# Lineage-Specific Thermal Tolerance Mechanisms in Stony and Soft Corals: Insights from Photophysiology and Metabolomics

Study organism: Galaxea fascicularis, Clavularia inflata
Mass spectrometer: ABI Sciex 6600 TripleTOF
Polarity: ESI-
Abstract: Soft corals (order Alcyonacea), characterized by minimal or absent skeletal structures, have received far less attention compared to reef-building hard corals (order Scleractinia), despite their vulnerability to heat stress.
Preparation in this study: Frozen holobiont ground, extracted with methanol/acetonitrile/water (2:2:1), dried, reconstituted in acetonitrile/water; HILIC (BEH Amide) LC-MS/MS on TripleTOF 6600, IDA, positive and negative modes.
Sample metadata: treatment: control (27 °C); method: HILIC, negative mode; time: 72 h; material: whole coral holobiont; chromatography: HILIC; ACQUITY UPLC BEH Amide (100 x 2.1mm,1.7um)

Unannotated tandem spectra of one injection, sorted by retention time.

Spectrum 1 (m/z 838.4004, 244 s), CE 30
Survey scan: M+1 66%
strong (>30%): 838.3918
medium (5-30%): 794.3493 794.4005

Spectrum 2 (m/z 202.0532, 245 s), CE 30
strong (>30%): 59.0146
medium (5-30%): 60.0182
weak (<5%): 158.0394

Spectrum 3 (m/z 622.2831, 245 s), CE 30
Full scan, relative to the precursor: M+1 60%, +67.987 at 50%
strong (>30%): 604.2626 622.2792
medium (5-30%): 41.9974

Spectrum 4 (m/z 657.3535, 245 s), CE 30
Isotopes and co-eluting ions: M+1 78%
strong (>30%): 61.9885 594.3611
medium (5-30%): 326.9572 595.3493

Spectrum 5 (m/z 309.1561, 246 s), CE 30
strong (>30%): 61.9894
weak (<5%): 110.0720 154.0676

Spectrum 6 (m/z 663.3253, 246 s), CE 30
strong (>30%): 61.9930 141.0189 483.2657 619.2673

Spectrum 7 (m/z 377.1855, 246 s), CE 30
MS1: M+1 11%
strong (>30%): 218.0054 229.1245 276.1732 314.8860
medium (5-30%): 59.0138 211.1148

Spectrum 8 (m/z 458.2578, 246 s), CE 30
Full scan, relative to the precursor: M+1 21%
strong (>30%): 414.2332 428.2534
medium (5-30%): 130.0643 380.1786 397.2007 397.2370 414.2491

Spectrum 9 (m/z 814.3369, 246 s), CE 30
strong (>30%): 711.3159 741.3151
medium (5-30%): 741.3535
weak (<5%): 723.2990

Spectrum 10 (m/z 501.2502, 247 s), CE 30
strong (>30%): 217.0017 266.0945 359.0270 439.2549 471.2397
medium (5-30%): 201.0222 266.1025 374.9597 414.2043

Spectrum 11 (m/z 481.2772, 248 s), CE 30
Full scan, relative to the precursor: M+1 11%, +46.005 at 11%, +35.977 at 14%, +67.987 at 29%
strong (>30%): 437.2507
medium (5-30%): 188.1211 232.1071 245.1370 362.2260 380.2293 393.2727 418.8611 437.2910 451.2197
weak (<5%): 344.2039 380.2408 418.9142

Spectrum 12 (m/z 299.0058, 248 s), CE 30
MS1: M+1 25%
strong (>30%): 59.0144 173.0129 217.0037
medium (5-30%): 61.9883 156.9826 172.9638 222.9416 223.0298 225.0262 253.0344
weak (<5%): 98.9935 137.0247 159.0228 225.2604 226.0694 227.0063

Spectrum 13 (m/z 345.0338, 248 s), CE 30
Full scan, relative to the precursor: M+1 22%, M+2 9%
strong (>30%): 59.0159 201.0205 202.9866 203.0257 285.1084
medium (5-30%): 61.9876 143.0172 157.0303 159.0335 201.0325 201.1166 203.0406 212.8974 256.8816

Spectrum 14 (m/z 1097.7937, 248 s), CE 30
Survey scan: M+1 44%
strong (>30%): 1097.8007
weak (<5%): 965.6089

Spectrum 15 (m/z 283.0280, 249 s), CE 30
strong (>30%): 61.9885
weak (<5%): 59.0144 157.0292

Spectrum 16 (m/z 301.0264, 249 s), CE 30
strong (>30%): 59.0147 159.0156
medium (5-30%): 115.0314 201.0082 201.0209

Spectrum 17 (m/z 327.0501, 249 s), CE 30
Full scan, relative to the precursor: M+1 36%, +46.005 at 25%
strong (>30%): 61.9890

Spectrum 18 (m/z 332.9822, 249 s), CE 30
strong (>30%): 156.9750 174.9928 217.0002
medium (5-30%): 59.0137 80.9663 132.9804 173.0119 254.9547

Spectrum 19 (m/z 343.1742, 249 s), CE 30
strong (>30%): 59.0145 201.0226 283.2564
medium (5-30%): 157.0372

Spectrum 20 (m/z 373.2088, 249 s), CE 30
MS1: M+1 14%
strong (>30%): 59.0149 242.1884 299.2063

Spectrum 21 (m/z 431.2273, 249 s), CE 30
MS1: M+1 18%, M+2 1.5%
strong (>30%): 114.0558 186.1313 228.1029 228.1132 431.2217
medium (5-30%): 186.1163

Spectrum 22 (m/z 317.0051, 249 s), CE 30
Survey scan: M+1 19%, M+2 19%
strong (>30%): 59.0151 141.0044 159.0154 217.0111 256.9845
medium (5-30%): 115.0261 116.9295 156.9774 173.0138 216.9946 272.9652

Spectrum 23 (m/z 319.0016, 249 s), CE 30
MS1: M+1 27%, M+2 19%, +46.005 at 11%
strong (>30%): 158.9560 176.9735 258.9921
medium (5-30%): 59.0135 61.9929 161.0082 161.0207 217.0059

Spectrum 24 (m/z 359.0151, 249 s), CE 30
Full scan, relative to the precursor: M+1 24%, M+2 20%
strong (>30%): 173.0144 217.0030
medium (5-30%): 59.0136 156.9798 201.0251 226.0451
weak (<5%): 61.9890 157.0322 298.9975 299.0921

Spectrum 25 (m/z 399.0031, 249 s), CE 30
strong (>30%): 159.0150
medium (5-30%): 59.0154 217.0059

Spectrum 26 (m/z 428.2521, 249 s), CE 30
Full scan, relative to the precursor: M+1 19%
strong (>30%): 130.0900 428.2462
medium (5-30%): 186.1283 214.1508 411.2246
weak (<5%): 61.9863

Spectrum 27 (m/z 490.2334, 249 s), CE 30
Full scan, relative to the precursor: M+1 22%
strong (>30%): 446.2133 490.2381
medium (5-30%): 216.1262 246.1247 389.1740 402.2236 453.8646
weak (<5%): 148.0479 169.0952 172.1122 345.2053

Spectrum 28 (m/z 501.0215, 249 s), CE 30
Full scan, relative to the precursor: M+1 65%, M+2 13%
strong (>30%): 217.0003 359.0216
medium (5-30%): 201.0233 222.1211 266.1010 374.9470 441.0988 456.9214
weak (<5%): 438.9191 446.2108

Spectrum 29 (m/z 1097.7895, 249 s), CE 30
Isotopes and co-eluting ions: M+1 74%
strong (>30%): 1097.8013

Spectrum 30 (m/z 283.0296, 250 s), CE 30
strong (>30%): 61.9892
medium (5-30%): 59.0149
weak (<5%): 157.0347 201.0270

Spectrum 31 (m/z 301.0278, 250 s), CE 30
strong (>30%): 59.0147 159.0148 201.0250
medium (5-30%): 115.0238 141.0045

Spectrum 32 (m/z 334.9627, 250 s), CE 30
strong (>30%): 232.9379 254.9464 274.9337 274.9523

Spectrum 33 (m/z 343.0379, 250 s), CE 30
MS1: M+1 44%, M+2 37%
strong (>30%): 59.0148 201.0244
medium (5-30%): 157.0329 216.8995 283.2618
weak (<5%): 130.0890

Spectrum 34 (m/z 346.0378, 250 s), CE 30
strong (>30%): 59.0161 61.9885 202.0290 203.0165 243.0036

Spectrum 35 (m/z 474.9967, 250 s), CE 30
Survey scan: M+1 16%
strong (>30%): 216.9964 298.9936 314.9641 317.0052 332.9753 412.8582
medium (5-30%): 159.0121 388.9364 396.9430

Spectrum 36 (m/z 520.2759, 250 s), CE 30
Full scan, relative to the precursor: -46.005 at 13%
strong (>30%): 520.2787
medium (5-30%): 180.0668

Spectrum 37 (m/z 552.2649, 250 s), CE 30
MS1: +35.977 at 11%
strong (>30%): 460.2292 508.2354 508.2599
medium (5-30%): 164.0697 478.2192

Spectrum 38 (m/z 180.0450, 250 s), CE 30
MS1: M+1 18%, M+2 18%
strong (>30%): 79.9577 138.0210

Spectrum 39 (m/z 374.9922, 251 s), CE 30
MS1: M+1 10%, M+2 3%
strong (>30%): 217.0028
medium (5-30%): 59.0140 173.0131
weak (<5%): 156.9798

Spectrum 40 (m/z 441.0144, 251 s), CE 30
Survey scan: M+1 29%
strong (>30%): 201.0236 217.0059
medium (5-30%): 59.0148 396.9275

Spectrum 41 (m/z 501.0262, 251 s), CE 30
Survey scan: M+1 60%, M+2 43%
strong (>30%): 201.0216 216.9985 359.0043

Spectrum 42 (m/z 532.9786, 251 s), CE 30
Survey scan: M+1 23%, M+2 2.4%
strong (>30%): 216.9995 374.9943 470.8656

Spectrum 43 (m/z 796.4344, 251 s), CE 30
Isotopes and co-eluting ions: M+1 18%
strong (>30%): 796.4359
medium (5-30%): 752.4133
weak (<5%): 752.3883

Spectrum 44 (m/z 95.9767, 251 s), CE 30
strong (>30%): 77.9684 79.9587

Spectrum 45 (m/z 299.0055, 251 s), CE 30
strong (>30%): 59.0141 173.0121 216.9935 217.0055
medium (5-30%): 112.9913 156.9843
weak (<5%): 157.1217

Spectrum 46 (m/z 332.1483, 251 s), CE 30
strong (>30%): 130.0858 153.0235
medium (5-30%): 110.0255 170.0856

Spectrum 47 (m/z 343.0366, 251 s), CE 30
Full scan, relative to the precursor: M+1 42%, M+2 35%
strong (>30%): 59.0142 201.0213
medium (5-30%): 157.0320

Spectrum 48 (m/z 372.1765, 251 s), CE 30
strong (>30%): 59.0118

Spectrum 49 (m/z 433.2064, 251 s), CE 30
strong (>30%): 202.0180 256.9894
medium (5-30%): 288.1670

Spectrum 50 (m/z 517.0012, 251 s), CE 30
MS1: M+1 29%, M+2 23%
strong (>30%): 217.0015 374.9918
medium (5-30%): 454.9009

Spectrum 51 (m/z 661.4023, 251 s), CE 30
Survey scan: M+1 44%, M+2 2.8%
strong (>30%): 661.3975
medium (5-30%): 164.0764

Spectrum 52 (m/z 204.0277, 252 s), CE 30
strong (>30%): 59.0135 60.0169
medium (5-30%): 59.0209

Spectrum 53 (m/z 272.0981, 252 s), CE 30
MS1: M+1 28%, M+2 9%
strong (>30%): 130.0869 156.9813
medium (5-30%): 61.9900

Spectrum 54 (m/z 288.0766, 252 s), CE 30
strong (>30%): 130.0892
medium (5-30%): 226.0327
weak (<5%): 59.0138

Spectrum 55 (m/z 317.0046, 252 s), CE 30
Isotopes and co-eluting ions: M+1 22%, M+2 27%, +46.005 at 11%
strong (>30%): 59.0141 141.0098 159.0130 217.0044
medium (5-30%): 156.9810 173.0092 174.9928 194.9041 212.9430 256.9866 280.9759
weak (<5%): 61.9880 116.9358

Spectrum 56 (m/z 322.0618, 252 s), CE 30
strong (>30%): 164.0688 164.0794
medium (5-30%): 147.0385 147.0521

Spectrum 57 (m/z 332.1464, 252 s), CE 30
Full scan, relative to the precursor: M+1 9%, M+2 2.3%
strong (>30%): 110.0234 130.0852 135.0289 153.0306 170.0796

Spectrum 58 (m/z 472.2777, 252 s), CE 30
strong (>30%): 472.2760
medium (5-30%): 410.2539 428.2515

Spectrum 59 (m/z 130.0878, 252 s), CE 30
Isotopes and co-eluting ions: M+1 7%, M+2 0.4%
strong (>30%): 58.9944 130.0884

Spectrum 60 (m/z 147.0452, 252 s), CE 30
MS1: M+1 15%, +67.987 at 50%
strong (>30%): 61.9891

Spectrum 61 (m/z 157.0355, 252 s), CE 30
strong (>30%): 59.0137

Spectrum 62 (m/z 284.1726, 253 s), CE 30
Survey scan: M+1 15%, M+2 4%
strong (>30%): 59.0162 61.9886
medium (5-30%): 62.9860

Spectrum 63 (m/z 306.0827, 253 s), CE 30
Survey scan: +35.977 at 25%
strong (>30%): 164.0694
medium (5-30%): 147.0470 153.9995

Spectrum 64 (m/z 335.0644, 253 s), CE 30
strong (>30%): 78.9632 110.9812 316.9751
medium (5-30%): 274.9585

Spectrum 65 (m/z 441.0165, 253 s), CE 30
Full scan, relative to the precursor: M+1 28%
strong (>30%): 201.0235 217.0030
medium (5-30%): 59.0155 359.0151

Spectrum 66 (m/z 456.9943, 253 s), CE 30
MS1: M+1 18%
strong (>30%): 217.0039
medium (5-30%): 59.0149

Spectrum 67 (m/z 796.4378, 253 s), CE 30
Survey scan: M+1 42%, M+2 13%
strong (>30%): 796.4175 796.4405
medium (5-30%): 796.4708

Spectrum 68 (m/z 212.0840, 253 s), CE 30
strong (>30%): 130.0843
medium (5-30%): 61.9879

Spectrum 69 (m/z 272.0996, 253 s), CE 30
strong (>30%): 130.0868
medium (5-30%): 129.6828 210.0628

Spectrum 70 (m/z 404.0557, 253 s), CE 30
strong (>30%): 272.9663

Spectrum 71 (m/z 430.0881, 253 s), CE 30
strong (>30%): 201.0279 288.0709 288.0845
medium (5-30%): 59.0165 130.0773 217.0007 272.0958

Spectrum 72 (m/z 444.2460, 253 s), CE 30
strong (>30%): 397.1983 414.2339 444.2477
medium (5-30%): 159.0130

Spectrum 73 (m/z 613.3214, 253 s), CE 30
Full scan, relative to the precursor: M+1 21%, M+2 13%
strong (>30%): 613.3127
weak (<5%): 59.0154

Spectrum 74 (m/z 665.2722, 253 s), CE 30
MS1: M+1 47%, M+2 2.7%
strong (>30%): 249.0533
medium (5-30%): 128.0341 128.0463
weak (<5%): 171.0751
